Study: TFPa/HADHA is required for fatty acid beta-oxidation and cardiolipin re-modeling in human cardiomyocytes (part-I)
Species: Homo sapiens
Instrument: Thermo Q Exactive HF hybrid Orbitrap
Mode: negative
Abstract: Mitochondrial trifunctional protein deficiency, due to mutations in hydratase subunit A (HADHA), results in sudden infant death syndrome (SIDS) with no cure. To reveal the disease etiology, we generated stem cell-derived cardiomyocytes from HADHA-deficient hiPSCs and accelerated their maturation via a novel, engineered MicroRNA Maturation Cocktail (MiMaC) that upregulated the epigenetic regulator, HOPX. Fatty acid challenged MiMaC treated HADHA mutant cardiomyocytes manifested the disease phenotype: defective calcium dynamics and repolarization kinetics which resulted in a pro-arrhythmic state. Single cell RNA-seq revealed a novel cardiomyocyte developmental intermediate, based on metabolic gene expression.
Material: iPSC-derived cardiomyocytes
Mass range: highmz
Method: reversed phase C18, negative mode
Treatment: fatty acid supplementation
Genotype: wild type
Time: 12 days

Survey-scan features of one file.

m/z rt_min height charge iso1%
1537.1651 6.30 2.3e4 - -
1646.1482 6.30 2.4e4 - -
1599.1522 6.30 3.8e4 - -
1615.1046 6.30 2.7e4 - -
1703.1372 6.30 1.7e4 - -
1624.1919 6.31 2.4e4 1 98
1638.0967 6.31 7.6e4 1 107
1538.1546 6.31 3.1e4 - -
1569.1201 6.31 2.7e4 1 86
1731.1299 6.31 2.3e4 1 61
1542.1852 6.31 2.0e4 - -
1662.1427 6.31 1.3e5 1 93
1572.1337 6.31 8.9e4 1 92
1596.1266 6.31 6.9e4 - -
1425.1131 6.31 6.5e4 1 105
1620.1255 6.31 4.0e4 1 95
1738.1267 6.31 4.0e4 1 90
1632.1996 6.31 3.9e4 1 99
1600.1592 6.31 3.4e4 - -
1530.1192 6.31 3.4e4 1 89
1614.0981 6.31 3.2e4 - -
1287.8614 6.31 3.1e4 1 84
1678.1038 6.31 2.6e4 1 80
1637.1305 6.31 2.3e4 - -
1348.8930 6.31 2.2e4 - -
1616.1081 6.31 2.0e4 - -
1396.1472 6.31 1.9e4 1 98
1744.1456 6.31 1.9e4 - -
1724.1068 6.31 1.9e4 - -
1558.3970 6.31 1.8e4 1 122
1656.1282 6.32 8.6e4 1 95
1648.1249 6.32 4.6e4 1 102
1539.1786 6.32 2.8e4 1 98
1277.8916 6.32 2.4e4 1 81
1541.2172 6.32 2.4e4 - -
1558.9222 6.32 2.1e4 1 41
1584.1549 6.33 1.2e5 - -
1507.1327 6.33 5.2e4 - -
1422.1665 6.33 3.5e4 1 100
1540.2138 6.33 3.3e4 - -
1953.3794 6.33 2.9e4 1 127
1347.8907 6.33 2.6e4 - -
1634.2025 6.33 2.5e4 1 73
1497.1531 6.33 2.5e4 - -
1730.1250 6.33 2.4e4 - -
1650.1302 6.33 2.1e4 1 47
1745.1459 6.33 2.1e4 - -
1617.1100 6.33 2.1e4 - -
1667.1269 6.33 3.7e4 - -
1636.1219 6.33 2.6e4 1 109
1209.7764 6.33 2.6e4 - -
1612.0781 6.33 1.7e4 1 119
1608.1910 6.34 1.1e5 1 100
1291.8623 6.34 8.1e4 - -
1585.1601 6.34 7.0e4 - -
1594.1842 6.34 3.5e4 1 92
1568.1173 6.34 2.9e4 - -
1668.1348 6.34 2.0e4 - -
1210.7824 6.34 1.8e4 - -
1915.3650 6.35 9.9e4 1 47
1292.8662 6.35 6.3e4 1 42
1586.1532 6.35 3.8e4 - -
1530.2191 6.35 2.4e4 - -
1676.1896 6.35 2.3e4 1 124
1589.1904 6.35 1.9e4 1 64
1618.2215 6.35 9.6e4 1 116
1886.3387 6.36 1.2e5 1 105
1500.1756 6.36 9.0e4 1 96
1611.1783 6.36 5.2e4 1 63
1994.3574 6.36 4.3e4 1 115
1554.2311 6.36 3.3e4 - -
1700.2261 6.36 2.0e4 1 119
1317.1199 6.37 1.0e5 1 100
1518.1903 6.37 2.5e4 1 84
1217.7934 6.37 1.9e4 - -
1215.7814 6.37 1.0e5 - -
1940.4089 6.37 4.6e4 1 117
1555.2401 6.37 3.1e4 1 55
1246.7718 6.37 2.6e4 - -
1592.2098 6.37 2.4e4 1 94
1335.1305 6.37 2.3e4 1 84
1968.3365 6.37 2.3e4 1 102
1587.1528 6.37 2.0e4 1 54
1545.2071 6.38 1.9e4 1 33
1250.7505 6.38 4.6e4 1 85
1216.7861 6.38 4.6e4 - -
1296.7801 6.38 4.1e4 1 79
1342.7872 6.38 3.5e4 1 71
1282.7634 6.38 3.4e4 1 69
1356.8017 6.38 3.0e4 1 71
1905.3536 6.38 1.9e4 1 58
1214.7775 6.38 1.1e5 - -
1290.7656 6.38 2.4e4 1 79
1277.7691 6.38 2.0e4 1 77
1200.7617 6.39 2.4e4 1 74
1235.7703 6.39 4.3e4 1 53
1361.1462 6.39 2.0e4 1 100
1504.1084 6.39 5.1e4 - -
1270.7642 6.39 2.0e4 - -
1904.3495 6.39 1.8e4 - -
1256.7452 6.39 1.7e4 1 77
1248.7825 6.40 8.8e4 - -
1450.1601 6.40 7.7e4 1 84
1234.7669 6.40 6.2e4 - -
1543.1936 6.40 3.6e4 1 78
1224.7365 6.40 2.0e4 1 66
1918.3460 6.40 2.0e4 1 111
1836.3249 6.41 9.0e4 1 106
1249.7860 6.41 6.2e4 - -
1810.3097 6.41 5.5e4 1 118
1542.1893 6.41 3.5e4 - -
1347.1513 6.41 2.4e4 - -
1862.3394 6.42 2.8e4 1 118
1383.8733 6.42 1.9e4 - -
1505.1129 6.42 5.1e4 - -
1474.1247 6.42 2.7e4 1 104
1568.2133 6.42 1.9e4 1 96
1337.8678 6.42 8.1e4 1 73
1890.3596 6.42 1.8e4 - -
1428.0781 6.43 1.3e5 1 92
1293.1202 6.43 9.7e4 1 84
1476.1789 6.43 6.9e4 1 87
1584.1781 6.43 5.4e4 - -
1397.8902 6.43 4.4e4 1 70
1496.0994 6.43 2.5e4 1 81
1313.8599 6.43 1.8e4 - -
1562.1875 6.43 5.7e4 1 78
1514.0634 6.43 3.3e4 - -
1586.1920 6.43 2.5e4 - -
1373.8427 6.43 3.7e4 1 93
1311.8526 6.43 5.5e4 1 72
1347.8280 6.43 3.1e4 - -
1371.8805 6.43 2.6e4 1 85
1585.1833 6.44 4.4e4 - -
1512.0559 6.44 3.1e4 1 114
1515.0668 6.44 2.1e4 1 49
1349.8268 6.44 1.8e4 - -
1591.1056 6.44 4.1e4 1 86
1619.1261 6.44 1.9e4 1 45
1536.0746 6.44 2.4e4 1 105
1593.1156 6.45 2.9e4 1 52
1348.8314 6.45 2.4e4 - -
1517.0818 6.45 1.8e4 - -
1618.1249 6.45 2.7e4 - -
1614.1324 6.45 2.4e4 1 85
1502.1955 6.46 7.2e4 1 89
1538.0686 6.46 7.8e4 1 96
1564.0973 6.46 6.8e4 1 124
1590.1038 6.46 4.3e4 - -
1518.1052 6.46 3.3e4 1 102
1617.1258 6.46 3.2e4 - -
1545.1115 6.46 2.0e4 - -
1543.1025 6.46 4.6e4 - -
1522.1167 6.46 4.5e4 1 81
1297.8699 6.46 1.7e4 - -
1237.8474 6.47 2.3e4 - -
1562.1048 6.48 7.9e4 1 99
1500.1398 6.48 5.7e4 - -
1630.1333 6.48 5.3e4 1 100
1520.1069 6.48 3.6e4 1 80
1644.1237 6.48 2.4e4 - -
1546.1221 6.48 2.2e4 - -
1646.1084 6.48 1.7e4 - -
1534.1520 6.48 1.2e5 - -
1530.1283 6.48 8.5e4 1 102
1578.1799 6.48 5.4e4 1 70
1606.0942 6.48 4.7e4 1 97
1544.1076 6.48 4.3e4 - -
1598.1486 6.48 3.3e4 - -
1567.0929 6.48 3.0e4 1 62
1589.1194 6.48 2.9e4 - -
1488.1443 6.48 2.9e4 1 64
1611.1242 6.48 2.9e4 1 106
1638.0961 6.48 2.6e4 1 88
1496.1389 6.48 2.4e4 1 120
1624.1288 6.48 2.2e4 1 84
1706.1191 6.48 1.8e4 1 89
1670.1234 6.48 1.8e4 1 77
1556.1266 6.49 4.6e4 1 95
1552.1654 6.50 1.2e5 1 89
1435.1305 6.50 1.1e5 1 47
1486.1491 6.50 1.1e5 1 36
1535.1594 6.50 1.0e5 1 53
1616.1626 6.50 9.2e4 1 109
1700.2856 6.50 8.3e4 1 94
1502.1558 6.50 6.0e4 - -
1457.1086 6.50 5.8e4 - -
1574.1543 6.50 5.5e4 1 108
1524.1281 6.50 3.9e4 1 87
1599.1547 6.50 3.7e4 - -
1588.1182 6.50 3.0e4 - -
1768.3156 6.50 2.8e4 - -
1675.2633 6.50 2.2e4 - -
1359.8243 6.50 1.9e4 1 76
1674.1259 6.50 1.8e4 - -
1698.1418 6.50 1.7e4 - -
1503.1610 6.51 4.8e4 1 41
1383.8732 6.51 2.8e4 1 78
1705.2446 6.51 2.1e4 1 106
1673.2525 6.51 1.7e4 1 154
1530.2292 6.51 6.8e4 1 95
1601.1976 6.51 5.0e4 1 107
1375.0967 6.51 4.2e4 1 97
1627.2166 6.51 2.9e4 1 59
1236.0980 6.51 2.0e4 1 78
1691.2643 6.52 9.5e4 1 107
1617.2682 6.52 6.5e4 1 107
1323.8512 6.52 5.6e4 1 78
1677.2494 6.52 4.1e4 1 82
1296.1219 6.52 3.5e4 - -
1598.2490 6.52 3.2e4 - -
1667.2247 6.52 3.1e4 1 105
1649.2481 6.52 2.9e4 1 99
1607.2615 6.52 2.6e4 - -
1563.2214 6.52 2.6e4 1 94
1591.2522 6.52 1.2e5 1 102
1580.2550 6.52 2.3e4 1 75
1448.1407 6.52 2.3e4 - -
1631.2471 6.52 2.3e4 1 102
1599.2459 6.53 4.0e4 - -
1606.2620 6.53 2.6e4 - -
1297.1239 6.53 2.4e4 1 49
1293.1196 6.53 5.6e4 1 89
1489.1875 6.53 3.6e4 1 106
1582.2596 6.53 3.4e4 - -
1601.2157 6.53 3.2e4 - -
1361.1460 6.53 3.2e4 1 86
1820.3371 6.53 3.0e4 - -
1377.1033 6.53 2.3e4 1 44
1443.1218 6.53 2.2e4 1 104
1729.3951 6.53 1.9e4 1 69
1515.2233 6.54 1.1e5 1 93
1415.8997 6.54 3.6e4 1 72
1553.2754 6.54 3.1e4 1 93
1843.4188 6.54 3.0e4 1 129
1392.1764 6.54 2.5e4 1 83
1842.3550 6.54 2.1e4 - -
1447.1387 6.54 2.1e4 - -
1449.1429 6.54 1.7e4 1 47
1583.2513 6.55 9.3e4 1 98
1738.3408 6.55 6.4e4 1 105
1539.2624 6.55 4.9e4 1 101
1356.8804 6.55 4.8e4 1 51
1834.3591 6.55 4.6e4 1 101
1707.3547 6.55 4.2e4 1 71
1594.2710 6.55 4.1e4 - -
1491.2084 6.55 3.9e4 - -
1565.2344 6.55 3.2e4 1 91
1821.3447 6.55 3.1e4 - -
1678.8649 6.55 3.1e4 1 37
1829.3386 6.55 2.8e4 - -
1319.1353 6.55 2.8e4 1 96
1686.8596 6.55 2.2e4 - -
1817.4100 6.55 2.1e4 - -
1684.8715 6.55 2.0e4 - -
1679.3666 6.55 1.9e4 - -
1848.3748 6.55 1.8e4 1 106
1810.3909 6.55 1.7e4 - -
1677.3612 6.55 2.0e4 2 162
1624.3475 6.56 4.0e4 1 88
1678.3693 6.56 3.3e4 - -
1671.8566 6.56 2.8e4 1 108
1828.3366 6.56 2.4e4 - -
1685.8648 6.56 2.2e4 - -
1818.4085 6.56 2.1e4 - -
1666.8470 6.56 2.0e4 1 53
1699.3668 6.56 1.9e4 - -
1355.8774 6.56 6.3e4 - -
1492.2206 6.56 3.1e4 - -
1771.3521 6.56 3.0e4 1 54
1675.3659 6.56 2.6e4 - -
1401.1121 6.56 2.4e4 - -
1710.3498 6.56 1.9e4 1 65
1664.8554 6.56 3.6e4 2 131
1690.3510 6.56 3.2e4 - -
1661.8317 6.56 1.9e4 1 62
1570.2637 6.58 4.8e4 1 33
1712.3279 6.58 4.8e4 1 114
1756.3471 6.58 3.6e4 1 71
1795.3346 6.58 3.1e4 - -
1659.8465 6.58 2.7e4 1 101
1402.1155 6.58 2.5e4 1 58
1816.3383 6.58 2.4e4 1 82
1803.3256 6.58 2.3e4 - -
1639.3201 6.58 2.1e4 - -
1527.2581 6.58 2.1e4 1 102
1703.3719 6.58 2.0e4 1 43
1651.8470 6.58 1.8e4 2 127
1546.2616 6.58 1.7e4 - -
1513.2472 6.58 4.1e4 1 101
1333.1507 6.58 3.9e4 1 73
1598.3317 6.58 3.4e4 1 88
1822.3541 6.58 3.1e4 1 68
1307.1341 6.58 2.2e4 1 85
1692.3380 6.58 1.7e4 1 122
1746.3202 6.58 3.5e4 - -
1784.3562 6.58 2.2e4 - -
1680.3450 6.58 2.9e4 1 111
1608.2951 6.59 4.3e4 1 110
1808.3438 6.59 4.0e4 1 117
1682.3375 6.59 2.4e4 1 110
1700.3300 6.60 6.0e4 1 118
1716.3274 6.60 5.7e4 1 97
1745.3269 6.60 5.2e4 - -
1730.3093 6.60 3.9e4 - -
1794.3285 6.60 2.9e4 - -
1611.2946 6.60 2.7e4 - -
1703.2996 6.60 2.5e4 1 92
1796.3478 6.60 2.4e4 - -
1802.3165 6.60 2.3e4 - -
1824.3427 6.60 2.3e4 1 100
1782.3379 6.60 2.2e4 1 104
1595.2770 6.60 2.2e4 - -
1747.3173 6.60 2.1e4 1 87
1811.3105 6.60 2.1e4 1 68
1788.3546 6.60 1.9e4 - -
1722.3155 6.60 1.9e4 - -
1799.3196 6.60 1.7e4 - -
1692.2980 6.60 1.7e4 - -
1691.3156 6.60 1.8e4 - -
1693.2744 6.61 1.9e4 1 71
1721.2940 6.61 1.7e4 - -
1665.3060 6.61 1.7e4 - -
1556.2885 6.62 1.8e4 1 104
1587.2799 6.78 2.8e4 - -
1588.2906 6.78 2.5e4 1 57
1576.1672 6.79 6.1e4 - -
1556.1890 6.79 3.4e4 1 35
1578.1733 6.79 3.4e4 1 38
1595.2834 6.80 1.0e5 1 91
1554.1866 6.80 8.3e4 1 96
1577.1702 6.80 5.9e4 - -
1677.2921 6.80 2.0e4 1 115
1584.1715 6.80 1.3e5 1 101
1363.8848 6.80 9.8e4 1 73
1582.2708 6.80 5.3e4 1 103
1673.2752 6.80 5.1e4 - -
1580.2006 6.80 4.9e4 1 107
1423.9103 6.80 4.4e4 1 82
1569.2699 6.80 4.2e4 - -
1602.1807 6.80 3.7e4 1 94
1609.2821 6.80 2.9e4 - -
1463.9618 6.80 2.4e4 1 73
1643.1321 6.80 2.3e4 1 74
1675.2643 6.80 2.3e4 1 68
1410.8941 6.80 1.8e4 1 51
1365.8918 6.81 3.4e4 - -
1594.2764 6.81 3.2e4 - -
1642.1264 6.81 1.9e4 - -
1557.2561 6.81 1.8e4 - -
1672.2734 6.82 4.6e4 - -
1570.2727 6.82 3.9e4 1 57
1374.1654 6.82 3.9e4 1 93
1608.2797 6.82 2.9e4 - -
1588.1904 6.82 2.8e4 1 95
1674.2768 6.82 2.7e4 - -
1604.1887 6.82 2.4e4 - -
1647.2649 6.82 2.3e4 1 96
1616.2893 6.82 2.1e4 1 109
1409.8906 6.82 2.0e4 - -
1670.1526 6.82 1.9e4 - -
1618.3399 6.82 1.8e4 1 120
1610.1835 6.82 1.8e4 1 99
1564.2535 6.82 1.1e5 1 117
1646.2585 6.83 2.4e4 - -
1361.8555 6.83 1.8e4 - -
1605.1960 6.83 1.8e4 1 52
1435.8407 6.83 1.8e4 - -
1405.8574 6.84 1.0e5 1 80
1479.8974 6.84 9.3e4 1 89
1359.8501 6.84 6.3e4 1 67
1451.8639 6.84 5.6e4 1 85
1422.8686 6.84 3.4e4 - -
1482.8726 6.84 3.3e4 1 63
1487.8626 6.84 3.2e4 1 78
1396.8308 6.84 4.2e4 - -
1468.8896 6.84 2.2e4 - -
1442.8489 6.85 2.7e4 1 68
1432.8069 6.85 2.0e4 1 135
1456.8561 6.85 5.6e4 1 90
1455.8530 6.86 7.3e4 - -
1395.8279 6.86 5.8e4 - -
1458.8413 6.86 4.0e4 1 51
1501.8807 6.86 3.8e4 1 83
1441.8448 6.86 3.3e4 - -
1431.8032 6.86 2.8e4 - -
1477.8315 6.86 2.0e4 1 72
1434.8031 6.86 1.8e4 - -
1252.7735 7.02 4.0e4 1 71
1216.7949 7.03 6.6e4 - -
1262.8003 7.03 7.4e4 - -
1278.8282 7.03 3.1e4 - -
1264.8078 7.03 2.1e4 - -
1274.7523 7.03 1.8e4 1 67
1279.7862 7.03 1.9e4 1 75
1276.8173 7.04 1.1e5 1 70
1263.8034 7.04 5.2e4 - -
1217.7979 7.04 4.8e4 1 37
1264.3022 7.04 3.9e4 1 115
1298.7988 7.04 3.5e4 1 79
